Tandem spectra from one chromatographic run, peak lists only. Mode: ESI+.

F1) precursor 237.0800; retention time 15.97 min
95.0854 (3.73) 96.0887 (2.53) 116.9678 (96.63)
134.9783 (10.45) 136.0836 (2.45) 148.0835 (4.26)
151.0751 (9.93) 152.0783 (13.94) 152.9888 (3.81)
162.0990 (2.29) 165.0907 (12.91) 166.0940 (23.34)
167.0967 (2.22) 176.1146 (3.20) 180.1096 (5.22)
195.0357 (100.00) 218.1617 (8.01) 237.0828 (4.48)

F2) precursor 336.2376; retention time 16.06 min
137.0250 (7.72) 149.0141 (8.68) 149.9726 (12.10)
231.2668 (7.64) 236.2395 (16.47) 248.2781 (6.07)
259.3255 (8.81) 273.3008 (6.70) 275.1783 (7.31)
276.3399 (16.12) 281.3034 (6.72) 292.1248 (8.28)
295.2544 (14.34) 307.1849 (9.29) 319.3552 (100.00)

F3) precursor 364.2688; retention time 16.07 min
207.2029 (2.13) 248.2055 (2.00) 252.3172 (3.43)
263.1469 (11.30) 319.2858 (100.00) 320.1062 (3.57)
346.3842 (19.70) 347.2873 (6.26)

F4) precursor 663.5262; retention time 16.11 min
412.3847 (5.01) 485.5801 (3.50) 486.7099 (2.72)
519.4802 (2.88) 524.5632 (39.55) 542.6668 (13.17)
543.6229 (3.56) 550.6041 (7.36) 551.5648 (100.00)
552.2173 (6.07) 558.6512 (16.91) 571.7313 (4.77)
588.6637 (9.12) 600.6924 (7.41) 607.5603 (74.61)
616.7101 (10.19) 631.7095 (44.82) 645.6080 (3.78)

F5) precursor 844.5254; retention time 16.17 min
227.2210 (100.00) 235.1056 (2.92) 359.2980 (2.63)
451.3362 (2.06) 487.4454 (6.01) 531.4121 (5.08)
575.4898 (2.04) 659.7866 (33.18) 827.6561 (43.21)

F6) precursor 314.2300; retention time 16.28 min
149.1671 (8.10) 150.1664 (3.95) 198.8446 (2.34)
201.2287 (2.36) 229.2301 (2.15) 244.0894 (3.36)
252.1092 (4.33) 270.1700 (2.83) 271.7018 (2.57)
281.3388 (2.98) 286.3515 (4.73) 297.2976 (100.00)
298.0586 (4.04)

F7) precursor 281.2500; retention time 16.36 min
97.1156 (12.74) 109.1302 (40.72) 123.1501 (87.70)
137.1467 (24.88) 149.1403 (28.22) 151.1695 (35.77)
153.1937 (27.98) 155.1486 (47.22) 163.2113 (21.51)
169.1984 (28.17) 183.2122 (24.10) 197.2352 (36.96)
205.2238 (29.91) 206.2141 (23.46) 207.2262 (51.71)
211.2701 (32.59) 221.2034 (100.00) 225.2685 (97.75)

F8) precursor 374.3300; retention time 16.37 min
255.2313 (100.00) 374.3258 (82.13)

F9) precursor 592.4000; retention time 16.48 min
103.0387 (100.00) 104.0420 (23.77) 105.0428 (12.42)
121.0643 (9.42) 122.0680 (3.49) 133.0853 (2.54)
147.0646 (6.88) 147.0804 (2.98) 165.0905 (7.84)
166.0936 (4.68) 167.0977 (2.47) 209.1168 (3.50)
233.1893 (8.27) 234.1922 (5.70) 235.1949 (4.27)
277.2150 (9.81) 278.2179 (13.72) 279.2227 (8.71)

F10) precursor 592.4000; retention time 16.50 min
165.1189 (10.89) 191.1967 (10.38) 209.1772 (16.00)
210.1494 (11.52) 235.2450 (39.04) 236.2069 (24.65)
237.1547 (11.77) 278.3058 (33.59) 279.2885 (29.88)
280.2798 (13.39) 321.3784 (19.38) 323.3558 (20.69)
461.3557 (30.57) 462.4073 (89.84) 463.3734 (84.42)
479.5591 (16.38) 574.5842 (76.71) 575.5497 (100.00)

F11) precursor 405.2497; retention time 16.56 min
135.0661 (2.92) 219.1235 (2.74) 291.1935 (18.93)
303.1809 (100.00) 321.1911 (9.80) 375.2505 (58.25)
405.2446 (2.99)

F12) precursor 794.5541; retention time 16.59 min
479.3111 (2.32) 563.3687 (82.37) 581.3798 (9.99)
591.3638 (2.45) 629.4158 (6.13) 647.4268 (100.00)
665.4363 (19.30)

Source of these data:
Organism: Homo sapiens
Instrument: LTQ Orbitrap Velos
Study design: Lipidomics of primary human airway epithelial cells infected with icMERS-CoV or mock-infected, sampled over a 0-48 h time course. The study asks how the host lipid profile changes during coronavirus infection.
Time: 12 h
Material: primary human airway epithelial cells
Method: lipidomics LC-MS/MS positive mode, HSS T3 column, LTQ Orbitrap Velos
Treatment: icMERS-CoV infection
Study: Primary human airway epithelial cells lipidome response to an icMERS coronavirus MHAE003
